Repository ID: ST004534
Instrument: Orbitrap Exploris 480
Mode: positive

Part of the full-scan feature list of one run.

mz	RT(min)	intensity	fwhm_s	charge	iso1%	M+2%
943.648	2.14	1.1e6	9	1	62	-
949.700	2.14	6.5e5	9	-	-	-
920.655	2.14	4.8e5	9	-	-	-
909.382	2.14	4.2e5	9	-	-	-
925.812	2.15	1.9e6	9	-	-	-
940.834	2.15	1.3e6	9	-	-	-
930.852	2.15	1.2e6	9	-	-	-
904.541	2.15	6.5e5	9	-	-	-
933.867	2.15	5.4e5	9	-	-	-
900.546	2.15	2.7e5	8	-	-	-
909.696	2.17	7.7e6	9	-	-	-
907.849	2.17	7.6e5	9	-	-	-
936.808	2.17	6.9e5	9	1	66	-
938.826	2.17	6.0e5	6	1	70	-
946.794	2.17	3.8e5	5	-	-	-
905.580	2.17	2.9e5	8	-	-	-
936.716	2.18	1.7e6	9	-	-	-
947.682	2.19	1.7e6	9	-	-	-
946.669	2.19	7.3e5	9	-	-	-
968.579	2.24	6.6e4	9	-	-	-
993.668	2.25	5.9e4	5	-	-	-
995.898	2.27	6.5e4	9	-	-	-
966.854	2.29	1.2e5	8	-	-	-
995.840	2.31	6.9e4	9	-	-	-
991.570	2.31	6.3e4	9	-	-	-
975.914	2.31	6.2e4	8	-	-	-
973.782	2.32	1.3e5	8	-	-	-
993.822	2.33	1.6e5	8	-	-	-
979.941	2.33	6.4e4	9	-	-	-
999.758	2.33	6.0e4	4	-	-	-
977.814	2.34	1.5e5	6	-	-	-
972.859	2.34	8.1e4	4	-	-	-
950.696	2.36	5.6e5	8	-	-	-
988.784	2.36	2.4e5	5	-	-	-
969.346	2.36	1.0e5	2	-	-	-
971.850	2.36	7.5e4	5	-	-	-
1013.667	2.39	1.3e5	9	-	-	-
1038.781	2.42	1.1e5	9	-	-	-
1047.369	2.42	6.8e4	9	-	-	-
1031.722	2.43	1.1e5	9	-	-	-
1016.824	2.43	6.3e4	9	-	-	-
1011.746	2.44	1.3e5	9	-	-	-
1034.741	2.44	7.1e4	9	-	-	-
1023.758	2.44	5.8e4	6	-	-	-
1043.740	2.45	3.5e5	9	1	71	24
1008.790	2.45	1.6e5	9	-	-	-
1040.676	2.45	6.6e4	9	1	43	-
1035.758	2.46	3.6e5	9	1	77	-
1005.775	2.46	1.4e5	9	-	-	-
1007.718	2.46	9.6e4	9	-	-	-
1033.678	2.46	7.3e4	9	1	59	-
1010.743	2.48	3.0e5	9	-	-	-
1017.710	2.48	1.4e5	9	-	-	-
1030.795	2.48	9.0e4	9	-	-	-
1000.691	2.48	8.0e4	9	-	-	-
1013.729	2.48	8.0e4	9	1	63	-
1020.784	2.48	7.7e4	5	1	57	-
1001.715	2.48	7.4e4	9	-	-	-
1006.771	2.49	2.1e5	9	-	-	-
1002.764	2.49	1.4e5	9	1	86	72
1014.669	2.49	8.8e4	9	-	-	-
1041.820	2.50	1.1e5	9	-	-	-
1024.810	2.50	1.0e5	9	-	-	-
1016.712	2.51	3.2e5	9	-	-	-
1037.772	2.51	2.1e5	9	-	-	-
1033.738	2.51	1.2e5	9	-	-	-
1029.881	2.51	8.0e4	4	-	-	-
1008.722	2.51	7.4e4	7	-	-	-
1041.758	2.51	6.8e4	9	-	-	-
1025.712	2.51	6.4e4	9	-	-	-
1079.778	2.57	1.1e5	10	-	-	-
1095.804	2.57	8.9e4	10	-	-	-
1058.751	2.57	6.5e4	10	-	-	-
1089.822	2.58	1.1e5	10	-	-	-
1069.850	2.58	7.1e4	10	-	-	-
1096.747	2.58	6.2e4	10	-	-	-
1065.815	2.59	1.5e5	10	-	-	-
1072.818	2.59	1.2e5	10	-	-	-
1075.762	2.61	1.1e5	10	-	-	-
1097.833	2.61	9.0e4	10	-	-	-
1058.807	2.61	6.7e4	10	-	-	-
1098.757	2.62	1.2e5	9	1	55	-
1061.778	2.63	6.9e4	10	-	-	-
1070.733	2.63	6.3e4	10	-	-	-
1059.822	2.64	7.1e4	10	-	-	-
1064.678	2.64	6.8e4	10	-	-	-
1096.812	2.64	5.9e4	10	-	-	-
1096.361	2.65	8.7e4	10	-	-	-
1072.750	2.65	7.2e4	10	1	73	-
1066.491	2.67	9.7e4	10	1	67	-
1060.763	2.67	6.3e4	10	-	-	-
1090.498	2.67	5.9e4	10	-	-	-
1078.501	2.68	6.8e4	10	-	-	-
1075.835	2.68	6.6e4	10	1	63	-
1084.499	2.68	6.5e4	10	3	163	-
1056.296	2.68	5.9e4	10	-	-	-
1079.614	2.69	6.4e4	10	-	-	-
1139.863	2.75	1.4e5	9	-	-	-
1117.376	2.75	6.5e4	9	-	-	-
1135.724	2.76	6.1e4	9	-	-	-
1131.805	2.77	1.6e5	8	-	-	-
1131.325	2.81	9.9e4	4	-	-	-
1147.320	2.81	8.2e4	7	-	-	-
1117.871	2.81	6.6e4	9	-	-	-
1100.762	2.82	1.5e5	9	-	-	-
1156.865	2.92	1.7e5	4	-	-	-
1191.791	2.92	9.0e4	3	-	-	-
1187.293	2.94	1.8e5	5	-	-	-
1177.292	2.94	1.3e5	6	-	-	-
1165.296	2.94	8.1e4	4	-	-	-
1195.431	2.96	6.0e4	5	-	-	-
